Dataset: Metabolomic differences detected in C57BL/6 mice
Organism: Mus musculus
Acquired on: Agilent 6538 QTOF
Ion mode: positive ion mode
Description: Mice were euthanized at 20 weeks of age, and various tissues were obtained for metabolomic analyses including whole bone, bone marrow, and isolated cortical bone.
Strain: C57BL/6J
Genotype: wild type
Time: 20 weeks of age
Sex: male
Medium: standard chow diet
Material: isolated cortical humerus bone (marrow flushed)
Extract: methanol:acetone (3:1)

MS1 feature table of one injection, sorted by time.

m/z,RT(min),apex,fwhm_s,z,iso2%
305.300,2.60,4.5e3,20,-,-
651.855,2.60,4.0e3,14,-,-
719.843,2.60,4.0e3,10,-,-
532.355,2.60,4.0e3,11,-,-
787.831,2.60,3.6e3,10,-,-
174.934,2.60,2.8e3,11,-,-
446.879,2.60,2.5e3,11,-,-
368.343,2.60,2.5e3,16,-,-
871.795,2.60,2.1e3,8,-,-
491.924,2.60,2.0e3,15,-,-
625.863,2.60,1.9e3,11,-,-
667.837,2.60,1.8e3,7,-,-
256.957,2.60,1.8e3,8,-,-
280.981,2.60,1.8e3,11,-,-
906.813,2.60,1.7e3,5,-,-
324.241,2.62,7.7e3,20,-,-
242.277,2.62,7.5e3,44,-,-
302.965,2.62,6.8e3,14,-,-
461.188,2.62,4.3e3,14,-,-
566.880,2.62,4.0e3,8,-,-
370.951,2.62,3.9e3,7,-,-
512.326,2.62,3.5e3,15,2,-
489.298,2.62,3.3e3,14,-,-
533.840,2.62,3.0e3,11,-,-
634.865,2.62,2.7e3,11,-,-
213.144,2.62,2.5e3,30,-,-
520.831,2.62,2.4e3,12,-,-
463.873,2.62,2.4e3,10,-,-
519.332,2.62,2.3e3,23,-,-
378.897,2.62,2.2e3,11,-,-
556.298,2.62,2.1e3,15,-,-
263.070,2.62,2.0e3,46,-,-
701.329,2.62,1.9e3,10,-,-
327.373,2.62,1.9e3,12,-,-
444.397,2.62,1.8e3,16,-,-
752.814,2.62,1.5e3,11,-,-
624.846,2.62,1.3e3,10,-,-
505.797,2.64,5.2e3,12,-,-
200.950,2.64,4.2e3,18,-,-
595.332,2.64,4.0e3,27,2,-
972.636,2.64,3.1e3,12,-,-
485.781,2.64,2.8e3,18,-,-
438.937,2.64,2.7e3,8,-,-
526.330,2.64,2.7e3,8,-,-
336.918,2.64,2.7e3,12,-,-
325.237,2.64,2.5e3,23,-,-
282.271,2.64,2.5e3,18,-,-
296.205,2.64,2.4e3,12,-,-
574.324,2.64,2.3e3,15,-,-
559.913,2.64,2.2e3,8,-,-
150.972,2.64,1.9e3,10,-,-
228.228,2.64,1.9e3,25,-,-
122.923,2.64,1.6e3,11,-,-
409.290,2.66,6.2e3,8,-,-
516.767,2.66,5.5e3,10,2,-
581.304,2.66,4.5e3,11,-,-
474.934,2.66,3.0e3,16,-,-
464.248,2.66,3.0e3,11,-,-
227.158,2.66,2.5e3,25,-,-
542.919,2.66,2.3e3,8,-,-
366.330,2.66,2.1e3,22,-,-
117.098,2.66,1.9e3,12,-,-
481.795,2.66,1.7e3,8,-,-
673.899,2.66,1.6e3,8,-,-
945.565,2.69,6.1e3,14,1,39
473.813,2.69,5.5e3,19,2,-
905.510,2.69,5.1e3,14,1,-
286.305,2.69,2.9e3,57,-,-
415.186,2.69,2.5e3,10,-,-
537.930,2.69,2.2e3,12,-,-
342.334,2.69,2.1e3,23,-,-
355.948,2.69,2.1e3,18,-,-
611.314,2.69,2.1e3,12,-,-
974.620,2.69,2.1e3,23,-,-
154.120,2.69,1.9e3,8,-,-
240.171,2.69,1.7e3,11,-,-
450.976,2.69,1.7e3,5,-,-
632.957,2.69,1.5e3,7,-,-
358.222,2.71,8.6e3,19,-,-
361.005,2.71,6.0e3,11,-,-
332.953,2.71,5.0e3,25,-,-
371.011,2.71,3.8e3,10,-,-
576.376,2.71,3.2e3,29,-,-
496.331,2.71,2.9e3,10,-,-
492.264,2.71,2.9e3,12,2,-
359.229,2.71,2.5e3,44,-,-
146.115,2.71,2.5e3,44,-,-
605.918,2.71,2.2e3,10,-,-
497.044,2.71,1.8e3,11,-,-
491.986,2.71,1.6e3,8,-,-
449.021,2.73,8.2e3,11,-,-
338.958,2.73,7.8e3,8,-,-
257.069,2.73,6.6e3,12,-,-
428.990,2.73,6.2e3,10,-,-
499.303,2.73,5.7e3,19,-,-
200.231,2.73,4.1e3,45,-,-
354.938,2.73,3.5e3,23,-,-
539.052,2.73,3.4e3,15,-,-
444.969,2.73,2.9e3,19,-,-
605.267,2.73,2.3e3,18,-,-
